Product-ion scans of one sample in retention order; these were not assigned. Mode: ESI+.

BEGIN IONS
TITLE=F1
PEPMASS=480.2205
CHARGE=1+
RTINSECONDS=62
91.055 9
139.041 10
159.078 7
188.071 90
205.099 26
218.085 100
219.090 22
246.998 13
262.971 26
265.008 22
285.079 15
285.983 72
286.988 8
319.012 23
416.979 9
419.020 15
433.986 32
434.988 24
END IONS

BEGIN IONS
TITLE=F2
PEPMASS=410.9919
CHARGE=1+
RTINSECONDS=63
183.102 3
188.074 3
195.009 18
216.990 100
217.994 10
218.990 3
235.005 3
246.998 3
265.005 7
371.083 16
387.021 3
389.102 5
405.031 2
410.993 8
END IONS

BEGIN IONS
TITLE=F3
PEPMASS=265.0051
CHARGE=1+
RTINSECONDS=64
86.098 7
91.055 8
95.051 7
99.045 6
107.087 6
109.066 7
120.082 19
121.066 6
123.081 5
125.061 7
145.104 5
166.086 32
183.104 6
221.130 7
246.995 53
249.127 5
260.974 8
265.005 100
END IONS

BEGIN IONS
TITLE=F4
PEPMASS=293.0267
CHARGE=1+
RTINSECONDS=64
86.097 2
136.076 2
246.995 31
247.998 4
265.005 100
266.008 11
267.001 5
270.010 3
270.975 6
283.016 9
288.021 7
END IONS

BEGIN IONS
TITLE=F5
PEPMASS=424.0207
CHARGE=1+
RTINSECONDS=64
139.039 6
146.062 6
155.018 3
188.071 31
205.097 9
246.995 30
248.002 3
249.028 7
251.100 8
265.005 100
266.008 10
267.007 5
270.975 5
283.015 9
321.052 8
339.058 5
406.981 3
419.015 7
END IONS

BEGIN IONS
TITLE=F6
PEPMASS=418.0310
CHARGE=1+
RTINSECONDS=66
146.062 5
188.073 17
205.100 7
216.994 5
246.995 31
264.979 6
265.005 100
266.013 9
267.007 5
283.015 8
321.047 15
322.054 2
339.058 10
END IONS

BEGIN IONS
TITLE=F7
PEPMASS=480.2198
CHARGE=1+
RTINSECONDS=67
94.975 4
117.041 5
120.082 5
121.030 4
146.062 21
151.077 5
188.071 100
189.075 8
203.066 5
205.097 38
218.084 29
246.997 6
265.008 17
285.988 10
341.296 4
369.074 6
END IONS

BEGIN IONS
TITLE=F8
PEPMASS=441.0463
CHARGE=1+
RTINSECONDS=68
188.073 4
246.994 35
248.001 2
264.967 3
264.979 5
265.005 100
266.009 8
267.006 3
283.016 7
321.046 14
322.051 2
339.058 9
401.004 7
419.014 34
420.017 8
421.020 3
437.032 4
END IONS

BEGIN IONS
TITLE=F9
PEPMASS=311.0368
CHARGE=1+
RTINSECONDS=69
114.092 6
151.041 4
166.086 4
167.001 6
208.027 6
216.054 4
246.995 37
264.966 4
264.978 6
265.005 100
266.008 11
267.002 4
270.011 9
283.016 8
287.988 14
288.026 18
289.958 6
307.964 7
END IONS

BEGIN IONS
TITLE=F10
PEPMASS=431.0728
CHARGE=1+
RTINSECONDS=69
130.065 27
131.003 16
132.082 13
149.012 40
167.024 9
181.052 13
185.013 19
188.071 33
203.023 56
221.036 30
259.049 78
260.057 10
262.970 10
265.009 17
277.059 100
278.067 15
409.057 11
431.075 15
END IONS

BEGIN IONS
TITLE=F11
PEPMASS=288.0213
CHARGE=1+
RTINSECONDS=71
123.046 11
130.099 7
135.046 8
139.041 8
167.109 6
175.122 8
182.154 19
184.171 9
230.085 8
246.994 31
261.054 37
264.979 6
265.005 100
266.013 8
270.010 11
271.123 6
279.065 15
283.021 8
END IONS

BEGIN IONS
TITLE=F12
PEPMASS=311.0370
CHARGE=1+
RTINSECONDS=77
89.061 8
120.081 15
121.041 5
133.087 7
145.063 6
151.039 15
166.086 18
246.994 32
264.978 6
265.005 100
266.012 7
266.190 6
270.011 13
283.021 8
287.987 9
288.026 19
289.956 4
307.968 6
END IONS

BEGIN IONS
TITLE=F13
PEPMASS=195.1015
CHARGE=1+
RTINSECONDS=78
89.060 78
93.070 22
95.051 27
99.045 27
107.049 23
107.086 65
109.065 39
123.080 25
131.087 23
133.086 23
135.044 43
135.080 51
137.060 49
149.096 59
151.076 37
177.091 38
179.070 29
195.104 100
END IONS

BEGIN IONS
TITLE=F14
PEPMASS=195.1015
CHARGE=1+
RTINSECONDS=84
89.060 42
93.070 19
95.050 15
105.070 14
107.050 17
107.086 50
109.065 26
121.101 38
131.086 21
135.044 38
135.080 42
137.060 27
149.096 62
151.075 16
153.093 17
177.091 42
179.070 14
195.104 100
END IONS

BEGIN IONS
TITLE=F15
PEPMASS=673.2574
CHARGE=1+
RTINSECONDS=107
138.066 5
185.081 10
195.088 100
196.091 10
END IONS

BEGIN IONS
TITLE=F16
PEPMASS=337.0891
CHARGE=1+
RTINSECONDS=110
86.098 3
87.045 2
95.051 2
97.030 2
99.045 2
125.061 2
139.041 1
153.054 6
185.081 19
217.038 7
223.058 2
235.052 3
259.067 4
268.070 4
301.155 3
319.165 1
321.137 1
337.089 100
END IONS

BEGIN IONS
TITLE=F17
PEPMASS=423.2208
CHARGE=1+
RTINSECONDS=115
86.098 2
122.024 1
123.044 2
124.041 1
139.039 3
165.057 1
291.086 1
307.085 1
423.220 100
END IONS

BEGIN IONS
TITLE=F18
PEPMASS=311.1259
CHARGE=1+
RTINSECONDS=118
89.060 4
95.051 4
99.045 3
133.086 3
151.039 5
183.083 3
201.047 4
211.075 100
212.079 16
225.091 15
249.091 4
251.107 8
253.086 22
254.089 4
257.096 4
269.117 4
275.106 9
293.122 4
END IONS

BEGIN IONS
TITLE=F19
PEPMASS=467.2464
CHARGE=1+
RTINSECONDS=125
86.098 1
107.051 1
140.069 1
155.072 1
163.075 4
167.070 7
168.074 2
185.043 1
195.102 3
209.084 1
211.098 1
213.112 9
214.115 3
232.071 3
287.149 4
288.153 2
438.155 1
467.246 100
END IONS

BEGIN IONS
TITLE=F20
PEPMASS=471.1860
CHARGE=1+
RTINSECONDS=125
86.098 2
89.061 2
98.977 1
113.022 2
133.087 2
185.042 3
203.055 2
219.065 2
234.086 17
235.092 3
259.079 7
277.109 2
323.122 3
425.156 2
440.173 2
441.173 5
442.179 1
471.183 100
END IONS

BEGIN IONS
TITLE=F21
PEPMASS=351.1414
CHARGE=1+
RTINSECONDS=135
81.071 1
93.071 1
95.051 2
99.046 1
107.051 2
107.087 1
109.066 2
119.087 1
123.045 2
123.082 1
125.061 1
125.098 1
129.055 1
136.077 1
149.098 2
153.092 1
293.138 1
351.141 100
END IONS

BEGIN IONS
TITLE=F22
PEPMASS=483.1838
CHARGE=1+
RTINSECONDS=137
86.098 1
123.045 1
137.060 2
184.076 1
257.084 1
258.087 1
275.078 1
303.091 1
351.148 1
483.184 100
END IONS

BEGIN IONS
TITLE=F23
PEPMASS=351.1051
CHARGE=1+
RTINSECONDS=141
86.098 1
93.071 1
95.051 1
97.066 1
99.045 1
107.087 1
109.066 1
121.066 1
123.044 1
123.082 1
125.097 1
129.053 1
133.103 1
135.082 1
149.098 1
277.069 1
293.141 1
351.105 100
END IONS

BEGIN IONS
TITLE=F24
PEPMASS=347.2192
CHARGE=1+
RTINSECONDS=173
95.051 2
95.086 2
99.044 4
107.086 3
109.102 3
123.082 2
170.154 100
171.157 12
214.180 12
215.183 2
249.185 2
267.196 3
END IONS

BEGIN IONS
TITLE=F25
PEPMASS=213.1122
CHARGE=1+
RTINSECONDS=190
81.070 24
83.086 36
93.070 23
95.086 26
97.102 20
107.086 30
109.102 17
111.081 27
121.101 17
123.081 21
125.096 38
133.103 20
141.091 16
153.091 16
167.107 16
169.086 42
175.096 24
213.115 100
END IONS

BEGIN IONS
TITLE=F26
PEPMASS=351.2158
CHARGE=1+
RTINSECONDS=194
85.066 6
93.070 8
95.086 7
99.045 13
107.086 9
109.065 9
111.081 5
123.081 7
125.098 11
135.081 7
149.096 6
153.091 6
165.093 5
167.109 6
189.115 6
293.172 7
333.211 7
351.220 100
END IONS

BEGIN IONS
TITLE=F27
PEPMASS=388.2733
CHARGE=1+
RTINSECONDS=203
83.050 46
93.070 50
95.050 47
95.086 49
99.044 100
107.086 79
109.065 63
123.081 57
125.096 90
127.076 50
135.081 55
137.060 70
143.107 83
167.070 56
181.050 58
273.184 47
291.195 67
307.190 52
END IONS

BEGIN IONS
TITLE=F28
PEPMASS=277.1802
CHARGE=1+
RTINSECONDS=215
81.070 51
93.070 49
95.086 61
105.070 36
107.086 47
109.065 31
109.102 46
119.087 31
121.103 36
131.086 30
133.101 44
145.101 44
147.117 28
149.023 41
149.096 29
173.132 38
191.106 31
277.183 100
END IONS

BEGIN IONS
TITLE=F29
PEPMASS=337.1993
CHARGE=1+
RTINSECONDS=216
81.071 2
93.070 2
95.050 2
95.086 2
97.065 2
99.044 3
107.087 3
109.065 3
119.086 2
123.081 3
125.098 2
133.103 2
135.081 2
149.096 3
153.091 2
167.070 3
319.195 3
337.198 100
END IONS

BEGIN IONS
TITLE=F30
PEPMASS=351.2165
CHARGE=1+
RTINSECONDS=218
93.070 17
95.087 14
99.044 24
101.060 23
107.086 17
109.066 13
119.087 12
121.101 12
123.082 16
125.098 11
147.119 11
149.096 19
167.107 13
183.102 19
209.120 17
293.175 22
333.205 20
351.214 100
END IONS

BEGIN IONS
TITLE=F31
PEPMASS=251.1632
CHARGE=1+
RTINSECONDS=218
81.070 8
85.065 16
93.070 29
99.044 10
105.070 11
107.086 12
109.065 11
111.081 11
123.081 18
125.096 14
133.101 31
135.080 9
147.119 9
151.112 21
169.122 24
175.112 13
233.153 15
251.162 100
END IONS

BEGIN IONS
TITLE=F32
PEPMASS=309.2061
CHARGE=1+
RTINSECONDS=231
81.071 54
93.070 62
95.086 64
99.045 99
99.081 63
107.086 83
109.065 53
109.102 81
123.081 86
125.096 87
127.112 83
133.103 53
149.096 64
151.112 59
163.112 52
273.185 54
291.201 100
309.210 77
END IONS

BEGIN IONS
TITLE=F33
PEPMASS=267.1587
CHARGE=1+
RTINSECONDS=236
81.071 38
85.065 37
93.070 43
95.086 45
99.045 42
107.087 39
109.029 38
109.065 33
119.086 27
121.103 36
123.081 33
125.096 36
145.103 28
149.096 30
209.117 49
231.138 37
249.149 44
267.162 100
END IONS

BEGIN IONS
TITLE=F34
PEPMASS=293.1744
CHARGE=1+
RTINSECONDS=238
81.071 34
93.070 42
95.086 48
99.045 60
99.081 46
105.070 36
107.086 55
109.065 31
109.102 33
119.086 38
121.101 34
123.081 40
125.096 32
133.101 44
147.117 31
149.096 36
275.205 30
293.178 100
END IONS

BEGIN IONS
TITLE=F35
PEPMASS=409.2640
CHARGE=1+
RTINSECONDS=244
81.071 40
83.050 40
93.070 51
95.050 38
95.086 47
99.045 72
101.060 39
107.086 66
109.065 47
109.101 42
121.102 37
123.081 48
125.096 65
127.113 40
135.080 42
149.098 37
155.107 40
409.264 100
END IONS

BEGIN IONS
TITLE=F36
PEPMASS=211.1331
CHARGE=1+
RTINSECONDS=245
81.034 89
81.071 48
83.050 42
83.086 55
85.065 47
93.070 41
95.050 57
95.086 47
99.044 69
105.034 60
107.086 44
133.101 56
147.117 38
149.060 100
153.091 75
175.112 44
193.122 95
211.136 60
END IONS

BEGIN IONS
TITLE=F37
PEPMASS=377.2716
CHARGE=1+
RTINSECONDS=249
81.070 66
85.065 54
93.071 62
95.086 79
99.044 67
107.086 81
109.065 54
109.103 57
119.086 45
121.101 69
123.082 57
125.098 100
127.113 57
133.103 54
149.096 65
151.114 46
155.109 49
209.121 54
END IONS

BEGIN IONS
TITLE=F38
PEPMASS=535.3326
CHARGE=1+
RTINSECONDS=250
81.070 9
83.050 7
89.060 15
93.071 7
97.065 7
99.044 7
107.086 12
109.065 8
111.044 18
121.102 7
123.080 8
125.096 16
133.086 10
135.081 7
149.096 9
187.097 20
309.167 7
535.328 100
END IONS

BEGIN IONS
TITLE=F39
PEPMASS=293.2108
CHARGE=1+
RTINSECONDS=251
81.070 72
93.070 100
95.051 86
95.086 83
99.045 61
99.081 67
105.071 52
107.049 57
107.086 82
109.102 73
119.086 62
121.101 63
123.081 76
125.096 52
127.112 77
149.096 52
151.112 91
277.184 58
END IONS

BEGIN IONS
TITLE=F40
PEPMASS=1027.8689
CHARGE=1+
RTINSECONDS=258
240.232 100
241.235 16
343.295 22
344.298 4
END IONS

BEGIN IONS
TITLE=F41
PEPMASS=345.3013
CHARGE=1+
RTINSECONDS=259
184.178 2
240.232 32
241.235 100
242.238 20
END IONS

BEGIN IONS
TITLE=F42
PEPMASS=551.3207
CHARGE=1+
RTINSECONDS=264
81.071 27
89.060 21
95.087 29
99.045 20
107.087 38
109.065 20
109.101 25
123.081 21
125.096 49
133.103 21
137.134 26
184.076 28
189.114 23
251.125 48
309.168 21
335.183 48
453.337 39
551.321 100
END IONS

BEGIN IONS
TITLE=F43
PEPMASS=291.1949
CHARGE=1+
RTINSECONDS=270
81.071 57
93.070 77
95.086 76
99.045 58
107.086 100
109.065 68
109.103 55
119.087 65
121.101 76
123.081 80
125.096 85
133.102 60
135.082 84
145.103 63
147.117 63
151.112 68
273.186 67
275.205 71
END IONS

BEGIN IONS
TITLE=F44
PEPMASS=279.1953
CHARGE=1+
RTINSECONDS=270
81.070 85
93.070 41
95.051 26
95.086 93
99.045 100
105.070 36
107.086 47
109.065 57
109.102 48
111.081 26
121.101 49
135.119 30
147.117 29
149.023 78
151.112 32
193.086 38
263.168 32
279.199 68
END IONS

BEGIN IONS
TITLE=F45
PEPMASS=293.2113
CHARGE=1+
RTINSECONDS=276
81.070 53
93.070 47
95.050 37
95.086 50
105.070 34
107.049 37
107.086 72
109.102 40
119.086 41
121.101 46
123.081 40
125.096 59
133.103 41
137.096 31
149.096 52
151.112 48
177.164 31
275.200 100
END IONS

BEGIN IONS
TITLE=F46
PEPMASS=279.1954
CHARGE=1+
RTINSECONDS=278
81.070 76
93.070 60
95.086 100
99.081 38
105.070 40
107.086 53
109.065 45
109.102 72
111.118 45
119.086 38
121.101 56
125.060 85
133.101 42
135.117 52
149.023 94
149.133 43
195.105 41
261.189 37
END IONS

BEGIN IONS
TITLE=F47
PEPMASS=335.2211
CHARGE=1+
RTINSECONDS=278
81.071 18
85.066 14
93.070 20
95.086 20
99.045 13
99.081 14
107.087 23
109.065 13
109.101 16
119.086 14
121.103 15
123.082 12
125.097 21
133.103 16
149.098 13
151.114 15
317.216 15
335.225 100
END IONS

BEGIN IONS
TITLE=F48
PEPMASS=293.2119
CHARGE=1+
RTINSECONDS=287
81.070 95
93.070 82
95.050 63
95.086 100
99.044 94
99.081 82
107.086 92
109.102 84
119.086 63
121.101 71
123.081 55
125.096 63
133.101 64
137.096 62
151.112 93
275.205 57
277.221 90
293.215 89
END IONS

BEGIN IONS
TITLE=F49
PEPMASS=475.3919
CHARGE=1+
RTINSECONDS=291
81.070 2
93.070 2
95.086 3
102.092 2
105.070 3
107.086 2
109.102 2
163.075 2
183.174 2
236.167 15
237.170 3
240.232 100
241.235 18
338.305 5
475.392 15
END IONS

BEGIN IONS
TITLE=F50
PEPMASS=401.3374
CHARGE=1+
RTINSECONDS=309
85.102 3
89.060 9
95.086 2
133.086 4
151.096 11
270.242 6
282.279 100
283.282 24
296.294 14
297.298 57
298.301 15
305.268 11
401.336 10
END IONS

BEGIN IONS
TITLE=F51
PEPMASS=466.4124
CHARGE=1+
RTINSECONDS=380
83.087 4
85.103 20
87.046 16
89.061 100
90.065 5
97.103 7
103.041 4
111.119 4
133.088 50
151.099 4
177.115 12
195.126 4
239.153 17
299.300 3
386.303 3
449.385 18
450.390 6
451.373 5
END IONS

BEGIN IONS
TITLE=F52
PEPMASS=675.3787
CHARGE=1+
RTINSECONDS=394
85.077 5
85.103 4
89.060 8
98.985 23
117.093 5
133.088 6
146.933 19
226.879 6
226.900 100
228.899 4
485.391 4
555.424 10
596.508 14
675.373 90
END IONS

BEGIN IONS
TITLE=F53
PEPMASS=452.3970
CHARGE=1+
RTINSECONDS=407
81.071 5
83.087 5
85.077 6
85.102 16
87.045 7
89.060 100
95.087 5
97.103 4
109.103 5
110.072 5
133.088 54
134.091 5
163.134 5
177.114 5
239.153 19
393.354 4
435.368 26
437.444 5
END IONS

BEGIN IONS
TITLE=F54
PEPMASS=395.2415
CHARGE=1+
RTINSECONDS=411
81.071 2
85.066 2
89.061 2
95.087 3
110.072 3
195.125 2
206.120 4
287.203 4
303.234 8
304.788 2
349.235 32
350.207 2
350.245 10
382.272 2
395.240 100
END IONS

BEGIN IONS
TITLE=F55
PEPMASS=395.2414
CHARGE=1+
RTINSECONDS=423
81.071 3
85.066 2
85.077 2
85.102 2
89.061 3
90.977 12
110.072 2
133.087 2
158.966 8
164.085 2
191.108 2
206.120 7
287.204 2
303.235 11
349.235 32
350.202 2
350.244 10
395.241 100
END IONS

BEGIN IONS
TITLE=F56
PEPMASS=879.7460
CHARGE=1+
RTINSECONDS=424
81.071 15
83.087 3
85.102 4
95.081 3
95.087 14
109.102 6
123.119 4
133.088 4
303.234 3
312.298 3
487.805 3
597.500 5
598.491 4
599.506 4
623.507 4
624.514 4
725.830 3
879.741 100
END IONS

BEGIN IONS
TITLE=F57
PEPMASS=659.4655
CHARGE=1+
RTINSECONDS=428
85.103 1
89.061 2
117.092 2
127.056 1
199.052 1
218.029 1
290.931 1
343.420 1
419.263 7
428.665 1
491.289 1
559.413 1
659.464 100
END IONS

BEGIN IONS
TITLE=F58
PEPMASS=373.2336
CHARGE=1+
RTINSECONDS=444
75.887 2
90.977 56
95.087 3
132.151 3
327.192 4
327.227 100
328.232 26
329.245 3
332.677 3
373.238 23
END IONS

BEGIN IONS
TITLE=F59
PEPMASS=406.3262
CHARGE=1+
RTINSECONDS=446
85.102 8
87.045 61
89.061 67
107.071 5
133.088 30
135.005 27
151.098 4
175.085 5
175.099 21
177.115 5
195.126 21
360.324 68
361.292 5
361.333 25
363.319 5
389.329 6
391.349 19
406.329 100
END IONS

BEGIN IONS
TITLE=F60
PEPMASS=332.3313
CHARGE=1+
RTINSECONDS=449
80.949 2
81.071 2
85.102 2
87.045 4
90.978 3
91.056 39
105.035 4
128.954 4
129.989 2
131.072 2
149.060 80
150.065 9
240.269 22
241.274 3
275.777 2
287.205 3
332.331 100
END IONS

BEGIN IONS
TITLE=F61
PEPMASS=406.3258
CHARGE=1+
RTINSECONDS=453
85.102 21
87.045 52
89.060 64
109.102 5
133.088 26
135.004 28
139.987 5
158.965 5
175.085 5
175.099 27
184.891 7
195.125 21
326.244 5
360.324 84
361.335 30
391.346 9
406.329 100
END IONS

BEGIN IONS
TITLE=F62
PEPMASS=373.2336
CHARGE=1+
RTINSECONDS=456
81.071 3
82.939 3
90.977 65
103.046 3
327.192 6
327.227 100
328.230 23
359.241 3
373.238 23
END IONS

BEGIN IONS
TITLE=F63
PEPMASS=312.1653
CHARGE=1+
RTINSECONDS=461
85.077 2
89.060 32
90.978 11
91.056 36
95.087 3
107.967 23
109.102 3
133.088 19
149.025 14
239.153 33
240.156 4
267.146 4
268.237 6
268.263 100
269.271 6
END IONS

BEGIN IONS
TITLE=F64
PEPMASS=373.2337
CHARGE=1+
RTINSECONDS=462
80.949 3
90.977 77
98.061 2
132.985 2
145.868 3
327.192 5
327.227 100
328.230 22
329.241 3
373.236 27
END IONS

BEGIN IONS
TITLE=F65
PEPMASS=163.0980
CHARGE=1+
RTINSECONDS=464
81.045 34
82.053 38
83.025 18
83.061 68
95.062 6
105.034 16
107.061 32
121.076 6
122.071 39
123.081 37
123.093 14
124.077 8
124.087 58
136.087 8
140.082 11
147.093 15
148.087 55
163.100 100
END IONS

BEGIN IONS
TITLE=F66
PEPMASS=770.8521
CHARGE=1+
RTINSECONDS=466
90.977 36
158.964 47
226.951 100
227.955 3
294.938 6
362.926 22
430.914 10
END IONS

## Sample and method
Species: Homo sapiens
Mass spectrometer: Q Exactive
Preparation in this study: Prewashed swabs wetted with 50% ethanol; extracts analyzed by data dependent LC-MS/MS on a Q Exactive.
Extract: 50% ethanol swab
Material: skin and surface swab
Title: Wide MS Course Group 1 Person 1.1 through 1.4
